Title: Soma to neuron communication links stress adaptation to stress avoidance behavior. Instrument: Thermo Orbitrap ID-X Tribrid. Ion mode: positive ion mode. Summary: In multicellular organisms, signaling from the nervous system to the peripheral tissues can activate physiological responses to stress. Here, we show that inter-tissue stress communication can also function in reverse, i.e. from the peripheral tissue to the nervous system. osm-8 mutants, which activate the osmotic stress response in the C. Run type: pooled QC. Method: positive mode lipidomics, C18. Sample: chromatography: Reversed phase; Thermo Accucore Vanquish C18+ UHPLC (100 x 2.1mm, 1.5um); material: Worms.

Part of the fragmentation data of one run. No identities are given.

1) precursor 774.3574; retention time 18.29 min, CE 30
ProductMz|abundance
542.8040|155
452.3775|151
184.0725|1000
184.0557|153

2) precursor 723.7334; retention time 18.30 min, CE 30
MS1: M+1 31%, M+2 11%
ProductMz|abundance
375.0510|72
250.2543|116
102.1275|1000
93.0942|74

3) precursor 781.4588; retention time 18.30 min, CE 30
ProductMz|abundance
469.8307|318
368.0885|310
184.0738|417
118.1228|1000
100.0344|289

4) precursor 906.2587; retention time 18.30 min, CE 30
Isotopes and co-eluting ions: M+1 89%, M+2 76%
ProductMz|abundance
429.0885|466
359.0287|803
355.0699|1000
341.0179|439
299.0615|507
281.0511|284
239.0948|391
225.0427|370
221.0843|505
149.0447|436

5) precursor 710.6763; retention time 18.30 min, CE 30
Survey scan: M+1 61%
ProductMz|abundance
299.6459|75
291.4212|80
250.2531|127
212.6680|72
180.4650|80
118.4888|71
89.1154|97
88.1119|1000

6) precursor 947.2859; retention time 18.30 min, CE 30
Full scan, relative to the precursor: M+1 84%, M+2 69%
ProductMz|abundance
765.3793|935
718.7770|974
568.9399|947
479.8682|997
437.2364|911
299.1964|1000
245.7487|954
191.0075|900
151.0730|918
129.8356|918

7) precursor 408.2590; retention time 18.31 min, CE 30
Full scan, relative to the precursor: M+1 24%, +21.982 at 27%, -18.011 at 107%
ProductMz|abundance
357.9603|864
233.0742|884
205.5582|815
117.4889|833
79.8061|1000
71.5743|914
69.6393|823
57.6113|818

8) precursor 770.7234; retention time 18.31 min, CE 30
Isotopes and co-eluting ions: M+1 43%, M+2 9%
ProductMz|abundance
479.2273|331
468.3179|562
337.3694|313
184.0732|541
173.0807|824
154.1932|307
118.1230|821
113.0594|1000
83.0492|317

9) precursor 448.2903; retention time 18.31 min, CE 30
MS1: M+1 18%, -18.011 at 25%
ProductMz|abundance
274.8394|102
231.7905|90
88.1119|1000
59.0606|125

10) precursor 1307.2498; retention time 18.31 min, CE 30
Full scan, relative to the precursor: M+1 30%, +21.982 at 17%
ProductMz|abundance
1086.7455|401
970.0258|403
844.6018|375
263.7207|408
251.2559|516
250.2536|1000
242.8756|429

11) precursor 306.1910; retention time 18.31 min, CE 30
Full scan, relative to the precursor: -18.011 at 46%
ProductMz|abundance
275.1287|734
215.4022|1000

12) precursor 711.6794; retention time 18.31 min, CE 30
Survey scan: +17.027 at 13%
ProductMz|abundance
268.2630|334
250.2509|600
150.1789|286
88.1120|1000
